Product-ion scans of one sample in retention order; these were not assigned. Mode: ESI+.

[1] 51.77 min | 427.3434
427.3414; 1.00
425.3225; 0.04
425.2882; 0.16
425.2399; 0.01
425.2166; 0.04
389.2069; 0.02
369.1496; 0.01
365.1942; 0.04
342.2535; 0.01
341.2488; 0.04
317.1369; 0.01
316.1237; 0.02
315.1216; 0.04
301.1414; 0.03
295.1523; 0.01
285.1900; 0.01
281.1382; 0.02
245.1511; 0.01
227.1286; 0.01
207.0614; 0.01
189.0152; 0.02
101.0712; 0.01

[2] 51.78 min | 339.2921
339.2890; 1.00
337.2365; 0.05
337.1984; 0.08
337.1642; 0.04
337.1212; 0.04
299.1240; 0.04
279.1567; 0.06
278.1450; 0.04
277.1447; 0.05
273.1071; 0.06
256.2621; 0.08
253.1411; 0.04
209.0797; 0.08
155.1459; 0.04
116.0525; 0.05
109.1019; 0.05
102.1268; 0.04
101.0711; 0.07
100.0759; 0.06
95.0860; 0.10
85.1023; 0.05
74.0970; 0.04

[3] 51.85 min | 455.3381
455.3354; 1.00
453.3195; 0.13
453.2447; 0.02
453.2124; 0.02
415.2776; 0.02
414.2705; 0.03
413.2658; 0.02
396.2187; 0.02
387.2544; 0.02
353.0274; 0.02
345.0305; 0.05
343.0340; 0.04
329.1358; 0.02
321.2422; 0.03
315.1593; 0.03
301.1411; 0.03
275.1112; 0.05
269.1316; 0.02
199.1326; 0.02
187.0377; 0.10
181.0510; 0.02
101.0713; 0.03

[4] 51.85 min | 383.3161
383.3148; 1.00
381.2679; 0.01
381.2288; 0.03
381.1925; 0.01
381.1349; 0.02
370.4484; 0.01
347.1823; 0.01
341.1706; 0.01
317.2089; 0.01
317.2001; 0.01
281.1397; 0.01
249.1468; 0.01
239.0904; 0.01
232.0586; 0.01
223.0958; 0.01
213.0736; 0.01
211.0747; 0.01
123.0413; 0.01
101.0715; 0.01
100.0771; 0.02
74.0584; 0.01
72.0456; 0.01

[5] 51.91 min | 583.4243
583.4194; 1.00
581.5048; 0.07
581.4152; 0.04
581.3644; 0.05
581.3301; 0.05
581.2753; 0.05
387.1785; 0.04
313.2050; 0.05
312.3227; 0.05
299.1118; 0.04
297.2796; 0.04
283.2608; 0.10
273.1090; 0.04
221.1395; 0.05
199.1338; 0.08
191.0732; 0.05
183.0628; 0.04
133.0881; 0.04
101.0713; 0.04
89.0599; 0.09
85.1019; 0.05
74.0958; 0.05

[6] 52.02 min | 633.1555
633.1548; 1.00
631.5737; 0.13
631.4866; 0.15
631.4431; 0.36
491.3367; 0.19
463.3052; 0.09
437.2134; 0.07
358.0673; 0.12
357.0693; 0.16
356.0714; 0.09
311.2965; 0.22
301.0576; 0.10
297.2771; 0.11
287.0064; 0.10
286.0121; 0.11
284.2677; 0.09
283.2639; 0.42
255.2332; 0.10
225.0676; 0.07
223.0640; 0.17
221.1370; 0.07
73.0463; 0.11

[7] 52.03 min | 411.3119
411.3098; 1.00
409.3634; 0.04
409.2959; 0.05
409.2540; 0.09
409.2221; 0.03
409.1854; 0.04
371.1263; 0.03
355.2231; 0.05
347.1681; 0.04
302.1455; 0.06
301.1395; 0.07
293.1139; 0.03
246.0028; 0.03
223.0966; 0.03
212.8968; 0.04
195.0973; 0.04
189.0179; 0.06
101.0727; 0.05
95.0883; 0.03
85.0668; 0.04
74.0966; 0.04
71.0859; 0.06

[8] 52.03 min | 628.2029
429.0901; 0.05
371.1022; 0.11
361.0281; 0.06
360.0310; 0.06
359.0314; 0.14
358.0664; 0.05
357.0716; 0.15
356.0724; 0.28
355.0714; 1.00
341.0195; 0.07
300.0645; 0.09
299.0627; 0.22
287.0094; 0.08
286.0099; 0.05
285.0108; 0.27
283.2657; 0.09
281.0526; 0.11
267.0012; 0.13
225.0447; 0.08
223.0645; 0.43
101.0716; 0.06
73.0465; 0.09

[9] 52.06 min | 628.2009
429.0905; 0.06
371.1032; 0.06
360.0307; 0.06
359.0294; 0.22
357.0685; 0.26
356.0719; 0.37
355.0715; 1.00
341.0186; 0.08
300.0626; 0.10
299.0631; 0.24
297.0832; 0.06
287.0078; 0.04
286.0111; 0.08
285.0106; 0.30
281.0532; 0.11
266.9990; 0.07
225.0635; 0.04
225.0425; 0.06
224.0654; 0.08
223.0648; 0.40
207.0333; 0.04
73.0468; 0.12

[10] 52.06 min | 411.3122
411.3092; 1.00
409.2768; 0.04
409.2605; 0.03
409.2166; 0.03
409.1822; 0.04
355.2298; 0.03
343.2235; 0.03
307.1360; 0.02
301.1391; 0.07
297.1823; 0.03
273.0757; 0.03
260.0356; 0.04
258.0382; 0.03
219.1376; 0.02
212.8995; 0.05
191.0293; 0.03
183.1542; 0.03
181.0865; 0.04
163.0730; 0.03
123.0428; 0.03
101.0714; 0.04
74.0961; 0.05

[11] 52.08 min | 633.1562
633.1535; 1.00
631.4425; 0.06
362.0284; 0.06
361.0287; 0.07
359.0667; 0.03
358.0697; 0.15
357.0687; 0.26
356.0735; 0.16
355.0718; 0.14
301.0604; 0.08
300.0628; 0.05
299.0635; 0.07
288.0094; 0.04
287.0080; 0.10
286.0131; 0.05
285.0107; 0.06
283.2636; 0.07
225.0613; 0.10
225.0444; 0.07
224.0648; 0.04
223.0641; 0.09
73.0465; 0.07

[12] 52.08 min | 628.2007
429.0898; 0.06
371.1027; 0.10
361.0284; 0.05
360.0298; 0.06
359.0302; 0.20
357.0692; 0.21
356.0718; 0.34
355.0715; 1.00
341.0189; 0.09
301.0615; 0.05
300.0643; 0.08
299.0630; 0.25
297.0834; 0.05
286.0118; 0.07
285.0108; 0.28
281.0526; 0.11
266.9998; 0.10
225.0630; 0.06
225.0440; 0.10
224.0651; 0.08
223.0647; 0.42
73.0468; 0.10

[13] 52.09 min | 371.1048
369.4294; 0.30
369.2981; 0.23
369.2607; 0.04
369.2247; 0.04
368.4267; 1.00
346.0336; 0.03
345.0305; 0.04
285.0117; 0.06
101.0710; 0.05
100.0761; 0.03
74.0964; 0.02
73.0471; 0.07

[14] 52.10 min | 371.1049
369.4291; 0.34
369.2991; 0.30
369.2616; 0.03
369.2251; 0.03
369.1880; 0.02
368.4266; 1.00
346.0340; 0.05
345.0293; 0.06
301.2135; 0.03
299.0628; 0.02
286.0084; 0.03
285.0110; 0.09
283.2640; 0.07
101.0710; 0.02
73.0469; 0.08

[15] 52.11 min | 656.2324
654.3966; 0.16
545.3654; 0.16
521.2884; 0.15
395.2030; 0.14
360.0309; 0.28
359.0304; 0.27
356.0707; 0.32
355.0696; 1.00
341.1935; 0.16
317.2077; 0.18
311.2975; 0.20
310.2846; 0.14
309.2792; 0.17
299.0654; 0.31
285.0105; 0.20
227.1279; 0.23
223.0648; 0.17
221.1500; 0.16
211.0204; 0.31
133.0860; 0.18
101.0714; 0.39
89.0587; 0.34

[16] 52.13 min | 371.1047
369.4312; 0.32
369.2989; 0.21
369.2664; 0.04
369.2212; 0.02
368.4268; 1.00
368.3910; 0.02
345.0317; 0.03
314.2046; 0.03
299.0621; 0.03
287.0070; 0.02
286.0111; 0.03
285.0099; 0.07
283.2645; 0.08
266.9993; 0.04
101.0708; 0.03
100.0764; 0.02
74.0963; 0.03
73.0468; 0.11

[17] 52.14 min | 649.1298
649.1270; 0.16
647.5255; 0.18
647.4730; 1.00
647.3435; 0.23
505.3568; 0.20
483.3743; 0.12
477.3276; 0.15
463.3600; 0.12
434.3001; 0.12
421.2224; 0.13
407.2015; 0.16
355.0714; 0.33
312.3024; 0.31
311.2981; 0.28
310.2812; 0.17
309.2800; 1.00
283.2643; 0.41
279.1219; 0.12
279.0830; 0.19
265.1775; 0.14
227.2012; 0.39
197.0773; 0.14

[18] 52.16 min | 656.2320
541.1229; 0.23
485.3542; 0.18
467.0996; 0.39
393.1194; 0.13
372.1074; 0.23
359.0298; 0.40
357.0698; 0.20
356.0724; 0.18
355.0710; 1.00
339.1794; 0.13
311.2965; 0.14
310.2839; 0.25
309.2811; 0.25
285.0117; 0.24
227.1285; 0.17
225.1308; 0.13
223.0638; 0.28
221.1400; 0.14
213.1107; 0.14
211.0203; 0.19
133.0861; 0.25
62.9820; 0.16

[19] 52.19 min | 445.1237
443.3351; 1.00
443.3036; 0.10
443.2422; 0.05
442.3532; 0.04
442.3253; 0.03
389.2293; 0.03
369.3029; 0.03
359.0296; 0.14
346.0910; 0.03
342.9974; 0.07
333.1652; 0.03
333.1250; 0.02
330.1744; 0.03
261.1341; 0.02
253.1069; 0.03
241.1048; 0.03
226.0447; 0.03
225.0415; 0.04
217.1047; 0.04
171.0616; 0.03
101.0720; 0.03
73.0466; 0.06

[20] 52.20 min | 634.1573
634.1537; 1.00
631.4423; 0.03
505.3552; 0.03
361.0269; 0.05
359.0684; 0.05
358.0693; 0.13
357.0680; 0.14
356.0718; 0.07
355.0718; 0.05
311.2968; 0.06
302.0592; 0.03
301.0607; 0.03
300.0633; 0.03
299.0638; 0.04
287.0083; 0.04
285.0129; 0.03
284.2684; 0.02
283.2650; 0.10
225.0643; 0.04
224.0644; 0.05
223.0648; 0.05
73.0472; 0.05

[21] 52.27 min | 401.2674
401.2654; 0.57
399.3092; 1.00
399.2715; 0.19
398.3112; 0.07
377.0013; 0.41
376.0086; 0.12
375.0030; 0.22
311.2949; 0.17
284.2702; 0.04
283.2631; 0.08
255.1566; 0.05
231.0821; 0.05
229.9712; 0.07
217.1068; 0.04
215.0127; 0.04
185.0526; 0.08
184.0399; 0.05
183.0354; 0.04
116.0528; 0.11
101.0705; 0.09
101.0600; 0.04
72.0804; 0.05

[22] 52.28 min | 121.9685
121.9665; 0.56
110.9423; 0.02
107.0732; 0.12
106.0669; 0.02
99.9467; 0.03
94.0653; 0.04
82.9384; 0.02
81.0701; 0.05
79.0545; 0.08
64.9273; 0.36
62.9292; 1.00

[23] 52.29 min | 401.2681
401.2659; 0.52
399.3094; 1.00
399.2756; 0.09
399.2081; 0.04
399.1833; 0.05
398.3159; 0.05
398.2235; 0.05
386.9944; 0.06
378.0044; 0.08
377.0029; 0.40
376.0074; 0.12
375.0050; 0.19
311.2950; 0.23
305.2451; 0.04
283.2647; 0.08
265.9916; 0.04
185.0538; 0.07
177.0160; 0.05
116.0534; 0.17
101.0716; 0.05
88.0215; 0.05
59.0603; 0.04

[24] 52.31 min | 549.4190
549.4108; 0.14
547.4329; 0.11
547.4086; 0.12
547.3871; 0.14
547.3600; 0.15
547.3180; 0.10
546.4047; 0.35
546.3555; 0.06
485.3573; 0.28
413.2751; 0.08
405.3002; 0.11
402.3098; 0.06
384.3161; 0.06
383.3192; 0.11
377.2661; 0.14
355.2849; 0.27
314.1850; 0.17
313.1824; 1.00
293.2097; 0.09
282.2797; 0.11
237.1108; 0.06
225.1115; 0.06

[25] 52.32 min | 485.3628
485.3597; 1.00
483.3632; 0.03
483.3101; 0.08
448.2899; 0.05
447.2870; 0.07
375.0016; 0.06
360.9806; 0.04
356.9934; 0.03
329.1717; 0.07
315.1961; 0.03
309.1317; 0.03
265.0834; 0.03
251.1612; 0.03
229.9713; 0.04
217.0820; 0.03
189.0175; 0.05
156.1756; 0.04
128.0700; 0.03
123.0419; 0.03
101.0711; 0.06
85.1008; 0.04
74.0954; 0.05

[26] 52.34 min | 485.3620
485.3587; 1.00
483.3672; 0.07
483.3344; 0.05
483.3087; 0.14
483.2619; 0.02
482.3541; 0.05
467.3694; 0.03
448.2903; 0.03
447.2855; 0.12
441.2992; 0.03
419.3166; 0.02
377.0027; 0.05
376.0066; 0.03
375.0037; 0.06
360.9769; 0.06
358.9824; 0.10
337.1267; 0.03
329.1745; 0.06
232.0912; 0.03
195.1217; 0.03
189.0170; 0.04
101.0715; 0.06

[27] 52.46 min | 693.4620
693.4580; 1.00
691.5491; 0.04
691.4888; 0.11
691.4745; 0.12
691.4354; 0.06
691.3770; 0.05
674.5037; 0.04
506.3553; 0.16
505.3521; 0.36
483.3752; 0.07
438.2229; 0.05
437.2166; 0.10
413.2975; 0.04
310.2828; 0.10
309.2822; 0.15
305.1346; 0.04
283.2631; 0.04
267.1595; 0.04
227.1292; 0.10
211.0956; 0.16
210.1105; 0.05
101.0711; 0.11

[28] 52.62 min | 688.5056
686.4445; 0.05
685.4421; 0.06
653.4673; 0.06
506.3540; 0.14
505.3521; 1.00
484.3731; 0.12
483.3695; 0.38
437.2177; 0.38
416.2382; 0.08
415.2341; 0.28
399.2308; 0.04
398.2233; 0.11
397.2246; 0.46
309.2786; 0.05
249.1087; 0.07
245.1370; 0.04
228.1325; 0.11
227.1285; 0.70
217.1048; 0.04
211.0950; 0.21
171.1021; 0.04
89.0609; 0.06

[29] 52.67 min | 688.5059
654.4665; 0.07
653.4646; 0.12
506.3554; 0.19
505.3526; 1.00
485.3701; 0.04
484.3739; 0.08
483.3712; 0.44
438.2214; 0.09
437.2160; 0.60
416.2368; 0.08
415.2334; 0.29
398.2267; 0.13
397.2236; 0.38
249.1110; 0.06
245.1386; 0.04
239.2380; 0.04
228.1331; 0.09
227.1291; 0.76
211.0953; 0.36
171.1007; 0.04
125.0963; 0.08
101.0714; 0.04

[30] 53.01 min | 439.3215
439.3200; 1.00
437.3164; 0.16
437.2887; 0.18
437.2184; 0.19
393.1662; 0.13
384.3323; 0.11
301.1760; 0.13
291.1175; 0.15
255.0568; 0.16
236.1308; 0.12
234.1484; 0.13
217.1064; 0.18
207.0996; 0.18
200.1098; 0.12
189.0151; 0.13
133.0875; 0.34
101.0722; 0.23
90.9793; 0.16
88.0200; 0.17
85.1013; 0.17
74.0962; 0.19
71.0851; 0.22

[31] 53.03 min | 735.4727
733.5591; 0.54
733.5248; 0.26
733.4895; 0.22
692.5130; 0.36
691.5092; 0.31
674.5082; 0.22
673.4982; 0.32
594.3383; 0.34
593.3325; 0.39
578.3414; 0.21
577.3380; 1.00
533.3075; 0.32
422.2256; 0.24
421.2234; 0.60
406.2298; 0.28
405.2247; 0.87
379.1761; 0.27
377.2311; 0.51
324.1570; 0.63
309.2798; 0.37
265.1429; 0.73
74.0968; 0.33

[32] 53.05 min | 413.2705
413.2685; 0.77
411.3467; 0.08
411.3122; 0.17
411.2728; 0.04
411.2351; 0.11
355.2305; 0.08
345.1631; 0.05
342.1682; 0.05
326.1749; 0.03
302.1705; 0.04
302.1496; 0.04
301.1433; 1.00
277.1050; 0.05
276.1222; 0.04
247.0202; 0.04
231.0863; 0.03
229.1410; 0.03
214.1461; 0.04
190.0207; 0.08
189.0160; 0.32
171.0060; 0.03
147.1170; 0.04

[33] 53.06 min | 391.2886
389.4029; 0.03
389.2526; 0.52
389.2109; 0.07
389.1924; 0.14
350.1542; 0.04
347.2001; 0.04
345.1777; 0.03
313.1693; 0.03
309.1549; 0.03
307.1895; 0.04
297.3364; 0.03
261.1104; 0.03
249.1453; 0.03
219.1371; 0.03
195.1279; 0.03
151.0835; 0.03
150.0262; 0.05
149.0242; 1.00
144.9835; 0.04
90.9760; 0.05
81.0696; 0.03
71.0854; 0.12

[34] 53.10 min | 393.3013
393.2991; 0.08
391.1654; 0.02
281.1732; 0.03
167.0350; 0.04
150.0271; 0.12
149.0240; 1.00
71.0860; 0.15

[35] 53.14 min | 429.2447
427.3412; 1.00
427.3066; 0.60
427.2716; 0.11
427.2489; 0.45
426.2899; 0.35
389.2094; 0.11
346.2099; 0.11
341.2069; 0.11
337.1980; 0.10
317.1371; 0.16
316.1372; 0.10
315.1213; 0.40
311.2993; 0.19
301.1707; 0.14
301.1414; 0.34
287.1581; 0.10
273.0739; 0.14
262.1257; 0.10
259.0420; 0.13
247.1349; 0.10
247.0850; 0.10
189.0195; 0.21

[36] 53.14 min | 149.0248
146.9812; 0.03
133.9605; 0.22
123.9648; 0.55
122.0961; 0.03
121.0404; 0.03
65.0391; 0.02
64.9272; 1.00

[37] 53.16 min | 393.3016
393.2982; 0.18
281.1745; 0.04
167.0356; 0.03
150.0272; 0.10
149.0240; 1.00
71.0857; 0.17

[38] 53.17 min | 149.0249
133.9605; 0.21
123.9650; 0.78
122.0972; 0.04
121.0407; 0.04
121.0289; 0.03
105.9547; 0.02
65.0388; 0.03
64.9272; 1.00

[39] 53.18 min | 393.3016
393.2995; 0.11
281.1728; 0.03
167.0338; 0.03
150.0269; 0.05
149.0242; 1.00
71.0857; 0.12

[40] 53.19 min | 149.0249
133.9603; 0.20
123.9647; 0.60
122.0973; 0.03
121.0402; 0.04
105.9544; 0.02
65.0386; 0.02
64.9273; 1.00

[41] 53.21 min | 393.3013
393.2990; 0.15
281.1723; 0.03
167.0347; 0.05
150.0276; 0.11
149.0242; 1.00
71.0859; 0.14

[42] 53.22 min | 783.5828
416.2812; 0.02
415.2802; 0.08
414.2703; 0.17
413.2688; 0.52
395.3052; 0.03
394.3016; 0.23
393.2991; 1.00
301.1428; 0.04

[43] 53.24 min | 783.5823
415.2815; 0.10
414.2717; 0.14
413.2682; 0.59
395.3064; 0.04
394.3029; 0.21
393.3000; 1.00
301.1425; 0.05

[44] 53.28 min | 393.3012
393.2997; 0.25
391.2480; 0.02
281.1724; 0.08
167.0342; 0.04
150.0279; 0.08
149.0239; 1.00
89.0595; 0.02
71.0853; 0.13

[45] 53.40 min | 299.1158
299.1126; 1.00
297.2398; 0.10
297.2072; 0.09
297.1412; 0.16
297.1237; 0.09
279.1196; 0.09
271.0783; 0.12
256.2659; 0.16
255.1585; 0.13
255.1378; 0.12
233.0410; 0.11
232.0944; 0.27
231.1008; 0.17
225.0731; 0.23
211.0580; 0.22
201.1012; 0.10
186.2222; 0.22
116.0544; 0.11
90.9765; 0.11
88.0219; 0.13
74.0965; 0.46
62.9816; 0.10

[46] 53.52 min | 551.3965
551.3947; 1.00
549.4067; 0.17
549.3824; 0.14
549.3598; 0.16
548.3839; 0.09
548.3673; 0.11
485.3612; 0.12
417.2933; 0.09
416.2828; 0.13
415.2824; 0.34
414.2717; 0.12
413.2659; 0.47
401.3044; 0.07
347.1834; 0.08
341.3093; 0.11
313.1818; 0.15
302.1448; 0.09
223.0950; 0.07
211.0942; 0.14
101.0699; 0.14
89.0612; 0.09
74.0959; 0.16

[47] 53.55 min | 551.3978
551.3951; 1.00
549.4122; 0.09
549.3815; 0.31
548.3522; 0.06
485.3581; 0.34
416.2866; 0.14
415.2821; 0.42
413.2694; 0.25
413.2277; 0.08
377.2327; 0.07
363.2908; 0.07
351.2136; 0.07
321.1711; 0.08
313.1780; 0.07
311.2933; 0.07
282.2792; 0.09
281.1369; 0.07
263.1669; 0.09
233.0782; 0.10
211.0959; 0.18
207.1377; 0.07
130.1608; 0.08

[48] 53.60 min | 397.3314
397.3299; 1.00
395.2379; 0.02
395.2040; 0.03
395.1729; 0.02
385.0003; 0.06
378.0039; 0.04
377.0029; 0.14
376.0060; 0.06
375.0045; 0.29
358.9812; 0.02
357.1526; 0.02
329.2426; 0.02
311.2951; 0.08
265.1048; 0.03
261.1092; 0.03
231.8913; 0.02
229.9737; 0.03
209.1169; 0.02
191.1068; 0.02
185.0524; 0.06
183.0363; 0.03
116.0538; 0.04

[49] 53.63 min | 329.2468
327.3827; 1.00
327.2518; 0.06
326.3799; 0.61
240.2693; 0.07
229.1048; 0.04
187.2261; 0.03
186.2225; 0.10
184.2068; 0.02
91.0554; 0.04
74.0967; 0.02

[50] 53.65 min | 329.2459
327.3827; 1.00
327.2519; 0.08
327.1780; 0.04
326.3800; 0.65
240.2688; 0.03
187.2259; 0.03
186.2230; 0.08
91.0544; 0.06
74.0967; 0.04

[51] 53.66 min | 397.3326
397.3304; 1.00
395.3215; 0.03
395.2372; 0.03
395.1736; 0.03
389.0186; 0.02
386.0021; 0.03
385.0006; 0.06
378.0071; 0.02
377.0027; 0.20
376.0070; 0.12
375.0041; 0.40
358.9824; 0.02
329.2430; 0.05
311.2971; 0.03
255.1577; 0.02
229.9745; 0.04
207.1007; 0.02
191.0672; 0.02
185.0517; 0.04
183.0365; 0.05
116.0530; 0.05
101.0720; 0.04

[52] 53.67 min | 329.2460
327.3828; 1.00
327.2508; 0.08
326.3799; 0.87
240.2703; 0.03
187.2255; 0.02
186.2227; 0.13
101.0713; 0.02
91.0555; 0.03

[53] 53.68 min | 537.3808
537.3785; 1.00
535.3698; 0.09
535.3521; 0.05
535.3226; 0.11
534.3842; 0.12
493.3333; 0.05
483.2764; 0.10
401.2667; 0.09
397.2954; 0.06
363.2148; 0.06
341.2354; 0.06
332.1365; 0.05
313.2710; 0.07
301.1395; 0.05
281.1379; 0.05
267.1252; 0.06
225.1093; 0.11
223.0943; 0.07
130.1592; 0.06
89.0604; 0.09
74.0991; 0.05
71.0854; 0.11

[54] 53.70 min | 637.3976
637.3929; 0.95
635.5604; 0.10
635.4534; 0.26
635.4142; 0.19
635.3882; 0.11
634.4668; 0.19
595.3764; 0.09
573.3782; 0.13
491.3341; 0.09
477.3239; 0.37
473.2068; 0.09
455.3380; 0.11
437.2136; 0.11
381.1523; 0.24
329.2486; 0.12
312.3007; 0.34
311.2962; 1.00
307.1905; 0.09
284.2663; 0.28
283.2650; 1.00
211.0951; 0.10
101.0717; 0.11

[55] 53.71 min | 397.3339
397.3302; 1.00
395.2971; 0.03
395.2396; 0.03
395.2038; 0.05
395.1692; 0.03
386.9994; 0.02
386.0039; 0.02
384.9983; 0.03
378.0145; 0.02
377.0030; 0.15
376.0075; 0.05
375.0039; 0.36
358.9821; 0.03
329.2452; 0.05
311.2943; 0.04
287.0887; 0.02
229.9722; 0.02
185.0504; 0.02
183.0368; 0.05
133.0882; 0.02
116.0520; 0.03
74.0976; 0.02

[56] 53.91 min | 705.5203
705.5144; 1.00
703.5561; 0.10
703.5009; 0.12
702.4826; 0.09
551.3243; 0.05
519.3711; 0.07
517.2292; 0.05
511.4032; 0.05
505.3559; 0.08
491.3381; 0.07
425.4047; 0.05
411.2362; 0.07
379.2453; 0.05
341.2674; 0.05
321.2385; 0.06
317.2043; 0.06
295.1558; 0.09
293.2061; 0.07
283.2684; 0.07
253.1066; 0.05
249.1653; 0.05
74.0961; 0.07

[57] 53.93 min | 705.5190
705.5173; 1.00
703.5575; 0.10
703.5103; 0.09
703.4889; 0.08
702.4829; 0.06
662.3920; 0.05
607.3931; 0.05
551.3337; 0.08
519.3648; 0.05
491.3380; 0.06
475.3369; 0.05
463.3440; 0.05
451.2334; 0.09
439.2008; 0.05
433.2686; 0.05
351.2541; 0.05
319.2252; 0.07
281.2495; 0.04
255.1208; 0.07
241.1447; 0.06
233.0766; 0.05
225.1079; 0.06

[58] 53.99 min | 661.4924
661.4897; 1.00
659.5179; 0.07
659.4799; 0.10
592.4978; 0.04
591.4945; 0.06
506.3533; 0.05
505.3487; 0.04
475.3429; 0.04
467.3725; 0.03
461.3271; 0.03
407.2082; 0.08
389.2108; 0.04
378.2336; 0.03
311.2982; 0.09
294.0676; 0.04
283.2705; 0.05
259.0945; 0.04
253.2215; 0.04
195.0619; 0.04
133.0863; 0.05
89.0588; 0.05
74.0954; 0.04

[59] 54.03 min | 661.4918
661.4901; 1.00
659.4994; 0.03
659.4554; 0.05
659.3854; 0.03
658.4635; 0.03
591.4955; 0.03
524.3684; 0.03
505.3504; 0.05
489.3522; 0.03
477.2079; 0.03
408.2095; 0.03
407.2037; 0.03
311.2943; 0.08
309.2786; 0.03
283.2645; 0.04
280.2651; 0.03
247.0930; 0.03
211.0950; 0.07
210.0854; 0.03
197.0798; 0.03
89.0593; 0.03
74.0971; 0.03

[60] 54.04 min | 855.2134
855.2101; 1.00
432.0867; 0.17
431.0886; 0.09
430.0927; 0.16
374.1000; 0.09
373.1021; 0.23
372.1052; 0.25
371.1026; 0.20
361.0289; 0.26
360.0307; 0.22
359.0297; 0.22
358.0667; 0.28
357.0701; 0.60
356.0709; 0.64
355.0711; 0.62
342.0186; 0.10
299.0620; 0.28
283.0477; 0.08
281.0529; 0.10
224.0658; 0.09
223.0628; 0.09
219.1579; 0.09

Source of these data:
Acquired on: maXis
Run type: blank
Project: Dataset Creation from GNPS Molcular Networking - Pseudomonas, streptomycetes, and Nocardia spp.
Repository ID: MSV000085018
